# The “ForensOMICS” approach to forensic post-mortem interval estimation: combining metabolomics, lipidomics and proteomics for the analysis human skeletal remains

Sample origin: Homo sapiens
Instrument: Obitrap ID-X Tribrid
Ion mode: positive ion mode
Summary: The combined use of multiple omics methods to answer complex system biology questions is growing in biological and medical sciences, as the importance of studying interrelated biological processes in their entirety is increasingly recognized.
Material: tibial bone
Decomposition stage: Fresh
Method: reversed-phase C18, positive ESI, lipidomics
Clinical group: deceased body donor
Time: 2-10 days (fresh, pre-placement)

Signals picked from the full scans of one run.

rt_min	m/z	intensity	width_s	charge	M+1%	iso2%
11.67	888.7666	3.0e5	4	1	67	-
11.67	752.7505	2.8e5	4	1	41	-
11.70	754.6935	6.8e5	6	-	-	-
11.70	782.7195	6.2e5	9	-	-	-
11.72	785.6643	3.3e5	7	1	50	-
11.73	781.7125	1.7e6	8	-	-	-
11.73	947.7899	1.5e6	8	-	-	-
11.73	527.9060	1.0e6	11	-	-	-
11.73	974.8177	9.0e5	7	1	70	-
11.73	533.7195	6.0e5	10	-	-	-
11.73	875.7871	5.9e5	5	-	-	-
11.73	519.0440	5.7e5	6	3	78	-
11.73	464.3750	5.6e5	11	-	-	-
11.73	636.7821	5.2e5	4	3	58	-
11.73	709.5169	5.2e5	9	-	-	-
11.73	757.0371	4.1e5	3	-	-	-
11.73	923.6391	3.6e5	6	1	78	-
11.73	583.4118	3.1e5	16	-	-	-
11.74	837.6953	1.1e6	5	1	70	25
11.74	811.6800	8.4e5	6	1	52	-
11.74	958.8425	4.5e5	12	-	-	-
11.74	548.5052	3.0e5	5	1	45	-
11.74	524.7101	2.8e5	11	3	68	-
11.75	953.8229	1.0e6	5	1	36	-
11.75	984.8603	4.7e5	5	1	53	-
11.75	554.0608	3.4e5	6	-	-	-
11.75	955.7587	3.1e5	5	-	-	-
11.75	568.7358	2.8e5	7	-	-	-
11.76	978.8349	1.2e6	6	1	78	25
11.76	700.6290	7.6e5	10	1	50	-
11.76	491.3756	5.3e5	14	-	-	-
11.77	672.5275	6.6e5	6	-	-	-
11.77	956.8292	6.0e5	8	1	67	-
11.77	930.8133	6.0e5	9	1	58	-
11.77	378.3595	5.6e5	11	-	-	-
11.77	689.5258	5.5e5	10	-	-	-
11.77	1140.8209	4.0e5	6	-	-	-
11.77	638.9746	3.4e5	12	-	-	-
11.77	690.9980	3.1e5	6	-	-	-
11.77	572.4644	3.0e5	4	-	-	-
11.77	906.8115	2.9e5	13	-	-	-
11.77	436.3649	2.8e5	13	-	-	-
11.77	902.6295	2.8e5	10	-	-	-
11.78	728.6603	6.4e5	10	1	44	-
11.78	422.3857	5.4e5	14	1	22	-
11.78	607.7656	2.9e5	10	-	-	-
11.78	629.5041	2.8e5	10	-	-	-
11.79	863.7111	1.1e6	8	1	60	17
11.81	548.3947	6.2e5	8	-	-	-
11.81	889.7269	4.4e5	5	1	68	-
11.81	549.0638	3.1e5	10	-	-	-
11.81	491.8774	3.0e5	6	-	-	-
11.84	876.7148	1.2e6	5	-	-	-
11.84	804.7819	5.9e5	6	1	60	-
11.84	490.5000	4.6e5	4	1	32	-
11.84	817.8134	2.9e5	3	-	-	-
11.86	583.0769	3.4e5	6	-	-	-
11.86	524.4535	3.0e5	3	-	-	-
11.86	892.7977	3.0e5	5	-	-	-
11.86	612.7622	2.8e5	8	-	-	-
11.87	917.7010	5.1e5	6	-	-	-
11.87	938.8164	5.0e5	6	-	-	-
11.87	944.7202	4.8e5	3	-	-	-
11.87	964.8329	4.1e5	4	1	55	-
11.87	953.7589	3.9e5	3	1	66	-
11.87	616.4913	3.2e5	3	-	-	-
11.87	510.0348	2.8e5	14	-	-	-
11.88	943.7163	4.7e5	3	-	-	-
11.89	910.7860	3.4e5	8	-	-	-
11.91	948.8589	6.4e5	8	-	-	-
11.93	862.7854	1.3e6	5	-	-	-
11.93	836.7702	7.8e5	4	-	-	-
11.93	607.4309	6.6e5	3	-	-	-
11.93	841.6698	6.6e5	6	1	68	-
11.93	521.4582	6.3e5	5	-	-	-
11.93	924.1414	5.2e5	4	-	-	-
11.93	735.0259	3.0e5	9	-	-	-
11.94	949.8634	4.9e5	4	-	-	-
11.94	922.8337	4.3e5	3	-	-	-
11.94	902.6299	3.1e5	6	-	-	-
11.95	863.7891	8.2e5	7	-	-	-
11.95	867.6850	7.7e5	8	-	-	-
11.95	894.8138	5.4e5	6	-	-	-
11.95	576.5080	3.3e5	4	-	-	-
11.95	548.4772	2.9e5	5	-	-	-
11.96	1125.8305	4.5e5	5	-	-	-
11.96	395.3572	3.1e5	4	-	-	-
11.97	920.8285	1.7e6	6	1	62	-
11.97	572.4337	6.6e5	2	-	-	-
11.97	905.6988	5.1e5	13	-	-	-
11.97	920.6912	4.8e5	13	-	-	-
11.97	910.1279	3.6e5	4	-	-	-
11.97	391.3436	2.8e5	16	-	-	-
11.98	888.8007	1.7e6	7	1	67	-
11.98	1008.7419	4.6e5	4	-	-	-
11.98	1096.7952	4.5e5	6	-	-	-
11.98	727.0276	5.3e5	5	-	-	-
11.99	865.5957	7.7e5	7	-	-	-
11.99	547.4737	6.6e5	6	-	-	-
12.00	880.6157	5.7e5	11	-	-	-
12.00	622.1052	4.1e5	5	-	-	-
12.01	505.3917	7.6e5	9	-	-	-
12.01	421.3538	4.5e5	14	-	-	-
12.01	948.7197	7.2e5	6	-	-	-
12.02	835.5872	1.4e6	11	1	55	-
12.02	575.5046	1.1e6	7	-	-	-
12.02	992.7467	9.6e5	5	-	-	-
12.02	584.4742	9.4e5	5	-	-	-
12.02	1080.7993	8.0e5	10	-	-	-
12.02	549.4890	6.7e5	7	-	-	-
12.02	1168.8515	6.5e5	12	1	77	-
12.02	1052.7683	5.7e5	9	-	-	-
12.02	497.4257	5.4e5	9	-	-	-
12.02	964.7153	5.1e5	17	-	-	-
12.02	1096.7937	5.0e5	6	-	-	-
12.03	879.6129	1.0e6	7	2	101	-
12.03	439.3837	9.3e5	5	-	-	-
12.03	821.5720	9.2e5	8	2	79	-
12.03	734.5233	8.9e5	6	-	-	-
12.03	873.9019	7.2e5	3	-	-	-
12.03	601.5203	6.9e5	6	-	-	-
12.03	913.7995	6.8e5	7	-	-	-
12.03	858.6033	6.4e5	12	-	-	-
12.03	876.6624	5.6e5	6	-	-	-
12.03	855.7461	5.6e5	3	-	-	-
12.03	778.5492	5.5e5	12	-	-	-
12.03	408.3333	5.3e5	13	-	-	-
12.03	965.7182	5.2e5	8	-	-	-
12.03	749.0390	5.1e5	6	-	-	-
12.03	673.4972	4.5e5	6	-	-	-
12.03	592.4215	4.5e5	7	-	-	-
12.03	868.6877	4.4e5	9	-	-	-
12.03	1141.8279	4.2e5	4	-	-	-
12.03	532.3860	4.1e5	4	-	-	-
12.03	554.4277	3.9e5	5	-	-	-
12.03	658.4783	3.8e5	5	-	-	-
12.03	660.9883	3.8e5	14	-	-	-
12.03	488.3595	3.3e5	5	-	-	-
12.03	946.1538	3.3e5	5	-	-	-
12.04	860.6678	7.3e5	9	-	-	-
12.04	923.6388	5.0e5	4	-	-	-
12.04	887.6105	4.0e5	8	-	-	-
12.04	733.5523	3.5e5	15	-	-	-
12.05	425.3679	6.7e5	7	-	-	-
12.05	793.0656	6.3e5	3	-	-	-
12.05	432.2818	4.2e5	15	-	-	-
12.05	728.5909	4.1e5	14	-	-	-
12.05	616.4881	4.0e5	3	-	-	-
12.05	949.7229	4.0e5	19	-	-	-
12.05	438.3440	3.8e5	11	-	-	-
12.05	646.9715	3.5e5	3	-	-	-
12.06	940.8320	1.7e6	7	-	-	-
12.06	778.0469	1.4e6	3	-	-	-
12.06	836.0890	1.4e6	4	-	-	-
12.06	899.8946	1.1e6	5	-	-	-
12.06	858.1019	1.1e6	11	-	-	-
12.06	1124.8261	9.0e5	9	-	-	-
12.06	469.3943	6.9e5	18	-	-	-
12.06	624.4572	6.2e5	4	-	-	-
12.06	993.7507	4.7e5	15	-	-	-
12.06	684.5635	4.2e5	10	-	-	-
12.06	500.3810	3.7e5	9	-	-	-
12.06	1009.7440	3.6e5	7	-	-	-
12.06	599.5047	2.9e5	4	-	-	-
12.07	893.7005	8.6e5	11	-	-	-
12.07	899.6848	8.4e5	6	-	-	-
12.07	881.1067	6.4e5	4	-	-	-
12.07	844.0869	6.3e5	18	-	-	-
12.07	866.5432	4.5e5	5	-	-	-
12.07	942.8418	4.2e5	4	-	-	-
12.07	476.3081	2.9e5	11	-	-	-
12.08	945.7119	2.7e5	4	-	-	-
12.09	899.8745	6.6e5	6	-	-	-
12.09	683.0006	5.0e5	13	-	-	-
12.09	638.9745	4.0e5	11	-	-	-
12.10	910.7870	9.1e5	9	1	68	-
12.10	843.5841	8.2e5	4	-	-	-
12.10	894.7040	4.6e5	13	-	-	-
12.10	822.5750	3.7e5	4	-	-	-
12.10	941.8370	1.0e6	6	-	-	-
12.10	919.7148	8.5e5	9	-	-	-
12.10	976.8333	7.6e5	6	1	86	-
12.10	932.8284	5.3e5	6	1	67	-
12.10	1008.7419	4.8e5	12	-	-	-
12.10	960.8546	4.0e5	11	-	-	-
12.10	817.6453	3.3e5	8	-	-	-
12.10	902.6301	3.2e5	6	-	-	-
12.10	519.3785	2.9e5	11	-	-	-
12.10	509.7005	2.9e5	4	-	-	-
12.10	524.7098	2.8e5	5	-	-	-
12.11	969.8606	3.8e5	6	1	79	-
12.11	563.7386	3.2e5	6	-	-	-
12.11	975.8210	2.8e5	4	-	-	-
12.13	823.7536	1.0e6	2	-	-	-
12.13	902.1275	7.9e5	3	-	-	-
12.13	959.8482	6.6e5	8	-	-	-
12.13	858.7564	6.5e5	2	-	-	-
12.13	528.4075	5.2e5	2	-	-	-
12.13	705.0143	4.5e5	20	-	-	-
12.13	519.0442	4.3e5	4	-	-	-
12.13	760.5800	3.3e5	4	-	-	-
12.13	572.4648	3.0e5	11	-	-	-
12.13	536.4048	3.0e5	4	-	-	-
12.13	700.5593	2.9e5	10	-	-	-
12.17	958.8446	8.5e5	9	-	-	-
12.17	578.0799	5.5e5	15	-	-	-
12.17	784.7316	4.7e5	4	-	-	-
12.17	855.6859	4.2e5	5	-	-	-
12.17	709.5168	3.6e5	5	-	-	-
12.17	986.8765	3.4e5	8	-	-	-
12.17	636.4474	3.3e5	13	-	-	-
12.17	568.4018	3.2e5	7	-	-	-
12.17	752.7141	2.9e5	5	-	-	-
12.17	922.6707	2.9e5	8	-	-	-
12.17	835.6242	2.9e5	3	-	-	-
12.18	813.6954	8.3e5	5	1	63	19
12.18	563.0694	5.4e5	7	-	-	-
12.18	364.3434	3.3e5	18	-	-	-
12.19	783.7283	1.0e6	4	-	-	-
12.19	466.4118	4.8e5	5	-	-	-
12.19	378.3595	4.7e5	16	-	-	-
12.19	534.3887	3.5e5	4	-	-	-
12.19	888.1131	3.2e5	7	-	-	-
12.19	717.5218	3.2e5	5	-	-	-
12.19	778.7297	3.0e5	8	-	-	-
12.19	746.5284	2.8e5	5	-	-	-
12.20	668.4838	8.8e5	5	-	-	-
12.20	647.4607	6.6e5	9	-	-	-
12.20	651.1232	5.4e5	3	-	-	-
12.20	548.3946	5.1e5	13	-	-	-
12.20	592.7556	4.8e5	6	-	-	-
12.20	800.5626	4.2e5	8	-	-	-
12.20	861.6741	4.1e5	9	-	-	-
12.20	920.6896	3.8e5	3	-	-	-
12.20	583.0776	3.5e5	3	-	-	-
12.20	448.3389	3.4e5	6	-	-	-
12.20	1184.8473	3.3e5	5	-	-	-
12.20	616.9610	2.9e5	13	-	-	-
12.21	572.4338	5.6e5	17	-	-	-
12.21	622.1065	5.1e5	5	-	-	-
12.21	491.3757	5.0e5	15	-	-	-
12.21	841.7177	4.0e5	5	-	-	-
12.21	597.7532	3.7e5	3	-	-	-
12.21	553.7267	3.6e5	13	3	97	-
12.21	568.7365	3.5e5	5	-	-	-
12.23	881.7005	4.4e5	6	1	76	-
12.23	524.3765	3.9e5	5	-	-	-
12.23	549.0630	3.7e5	10	-	-	-
12.23	513.8903	3.6e5	14	-	-	-
12.23	804.7452	3.3e5	7	1	52	-
12.23	612.4289	3.2e5	5	-	-	-
12.23	392.3753	2.8e5	8	-	-	-
12.26	955.7742	6.5e5	7	-	-	-
12.26	422.3857	5.1e5	18	-	-	-
12.26	548.7294	5.0e5	20	-	-	-
12.26	550.4204	3.9e5	19	-	-	-
12.26	907.7145	2.8e5	5	-	-	-
12.29	980.8581	8.9e5	9	1	36	-
12.29	956.7771	4.3e5	7	-	-	-
12.29	910.8598	3.5e5	5	-	-	-
12.30	912.8025	1.8e6	6	1	68	-
12.30	966.8485	8.0e5	5	1	64	21
12.30	708.5135	5.7e5	13	-	-	-
12.30	945.7324	5.7e5	6	-	-	-
12.30	539.0509	3.1e5	14	3	93	-
12.30	648.4638	3.0e5	14	-	-	-
12.31	919.7164	5.5e5	4	-	-	-
12.32	940.8331	1.2e6	5	1	58	-
12.32	878.7299	5.2e5	4	-	-	-
12.32	946.7358	4.2e5	6	-	-	-
12.32	548.5052	3.5e5	3	-	-	-
12.33	577.7454	4.7e5	20	-	-	-
12.33	505.8928	4.0e5	16	2	40	-
12.33	464.3751	3.5e5	16	-	-	-
12.33	510.4379	3.2e5	14	-	-	-
12.33	524.7101	2.7e5	7	-	-	-
12.33	920.7221	3.2e5	4	1	56	-
12.34	622.4414	3.6e5	5	-	-	-
12.37	1124.8250	6.3e5	3	-	-	-
12.37	607.4312	6.1e5	2	-	-	-
12.37	772.6160	4.9e5	6	-	-	-
12.37	602.4441	4.4e5	6	-	-	-
12.37	949.7272	4.3e5	3	-	-	-
12.37	946.1550	3.5e5	6	-	-	-
12.37	890.8159	1.6e6	5	-	-	-
12.37	964.7158	4.2e5	4	1	75	-
12.37	864.7986	3.7e5	4	-	-	-
12.37	651.4576	3.2e5	6	-	-	-
12.37	939.8197	2.9e5	5	-	-	-
12.37	466.3757	2.9e5	6	-	-	-
12.38	879.8096	1.7e6	8	-	-	-
12.38	869.7002	6.3e5	6	1	50	-
12.40	827.7119	1.3e6	7	1	57	16
12.41	549.4893	1.3e6	5	1	37	-
12.44	858.6021	7.0e5	15	-	-	-
12.45	874.9165	1.6e6	7	-	-	-
12.45	874.4824	7.3e5	3	-	-	-
12.47	577.5200	1.5e6	4	-	-	-
12.48	881.7484	1.3e6	14	-	-	-
12.48	992.7482	1.0e6	11	-	-	-
12.48	1124.8250	6.5e5	7	-	-	-
12.48	844.0879	6.3e5	10	-	-	-
12.48	772.6160	6.1e5	8	-	-	-
12.49	603.5359	1.0e6	8	-	-	-
12.49	941.8307	9.0e5	4	-	-	-
12.49	1036.7757	7.6e5	12	1	63	-
12.49	901.6350	7.4e5	5	2	120	-
12.49	628.4650	6.7e5	10	-	-	-
12.49	896.7213	4.7e5	8	-	-	-
12.51	875.8921	1.8e6	3	-	-	-
12.52	843.5865	6.5e5	3	-	-	-
12.52	771.0517	4.6e5	4	-	-	-
12.52	920.6894	4.5e5	14	-	-	-
12.52	585.4417	3.4e5	3	-	-	-
12.53	907.7638	1.0e6	10	-	-	-
12.53	1056.9039	3.5e5	5	-	-	-
12.54	1009.7444	3.8e5	5	-	-	-
12.54	902.6321	3.7e5	5	-	-	-
12.56	895.7158	8.7e5	15	-	-	-
12.56	1055.9007	4.4e5	4	-	-	-
12.56	910.8182	2.9e5	5	-	-	-
12.57	921.7331	7.0e5	9	1	70	-
12.57	912.8004	5.7e5	8	1	71	-
12.57	592.4215	4.8e5	8	-	-	-
12.57	804.7455	4.1e5	4	1	58	-
12.57	636.7824	3.6e5	2	-	-	-
12.57	568.7361	3.3e5	3	-	-	-
12.58	950.8187	1.4e6	4	1	80	-
12.58	908.8086	4.2e5	4	-	-	-
12.58	882.7929	4.1e5	7	1	76	-
12.58	621.7720	3.8e5	12	-	-	-
12.58	607.7656	3.1e5	6	-	-	-
12.59	820.7403	1.7e6	3	1	58	-
12.59	860.7717	1.4e6	2	1	62	-
12.59	830.7615	6.4e5	6	1	55	-
12.59	887.7907	6.3e5	2	-	-	-
12.59	924.6423	3.0e5	8	-	-	-
12.59	500.3810	3.0e5	20	-	-	-
12.60	577.7455	4.6e5	20	3	104	-
12.62	469.3630	3.0e5	5	-	-	-
12.62	857.7805	4.1e5	7	-	-	-
12.63	931.7740	1.0e6	9	1	65	-
12.63	622.1065	3.8e5	14	-	-	-
12.64	957.7897	3.8e5	10	-	-	-
12.65	886.7873	1.7e6	2	1	62	-
12.65	688.5225	1.6e6	5	-	-	-
12.65	820.7407	1.6e6	2	1	77	-
12.65	806.7614	1.5e6	8	-	-	-
12.65	790.5907	1.4e6	5	-	-	-
12.65	571.4624	1.4e6	11	-	-	-
12.65	780.7459	1.4e6	5	1	72	28
12.65	834.6171	1.2e6	3	1	21	-
12.65	616.4602	1.1e6	4	-	-	-
12.65	834.7554	1.1e6	2	-	-	-
12.65	584.4748	1.0e6	10	-	-	-
12.65	690.4970	9.3e5	10	-	-	-
12.65	835.7593	9.1e5	2	-	-	-
12.65	796.7402	9.0e5	3	-	-	-
12.65	853.7269	8.4e5	3	-	-	-
12.65	814.5785	8.4e5	6	-	-	-
12.65	879.6135	8.1e5	3	-	-	-
12.65	1168.8526	7.9e5	5	1	71	-
12.65	856.7770	7.2e5	8	-	-	-
12.65	646.4708	7.0e5	5	-	-	-
12.65	594.4470	6.9e5	13	-	-	-
12.65	432.2821	6.7e5	2	-	-	-
12.65	680.4810	6.1e5	22	-	-	-
12.65	570.4224	6.0e5	2	-	-	-
12.65	705.0144	5.9e5	6	-	-	-
12.65	865.5981	5.9e5	4	2	68	-
12.65	1008.7421	5.8e5	3	-	-	-
12.65	1140.8217	5.4e5	3	-	-	-
12.65	583.0778	5.3e5	3	-	-	-
12.65	1096.7954	5.1e5	5	-	-	-
12.65	548.3949	5.1e5	21	3	100	-
12.65	1052.7685	5.1e5	3	-	-	-
12.65	491.3760	5.0e5	9	2	47	-
12.65	378.3597	4.8e5	10	-	-	-
12.65	620.4387	4.8e5	4	-	-	-
12.65	949.7244	4.7e5	4	1	38	-
12.65	878.6434	4.7e5	6	-	-	-
12.65	607.0965	4.5e5	2	3	107	-
12.65	476.3082	4.5e5	5	-	-	-
12.65	978.8505	4.4e5	10	1	71	-
12.65	1184.8482	4.4e5	3	-	-	-
12.65	614.4497	4.4e5	5	-	-	-
12.65	861.6724	4.4e5	3	-	-	-
12.65	483.3774	4.2e5	21	-	-	-
12.65	660.5182	4.2e5	3	-	-	-
12.65	488.3609	4.0e5	9	-	-	-
12.65	760.5431	4.0e5	9	-	-	-
12.65	733.5532	3.9e5	3	-	-	-
12.65	877.6671	3.8e5	4	-	-	-
12.65	466.4119	3.8e5	16	-	-	-
12.65	576.4122	3.6e5	10	-	-	-
12.65	939.8148	3.4e5	3	-	-	-
12.65	887.6112	3.4e5	5	2	100	-
12.65	684.5638	3.3e5	7	-	-	-
12.65	629.4690	3.2e5	5	1	57	-
12.65	598.4546	3.2e5	3	-	-	-
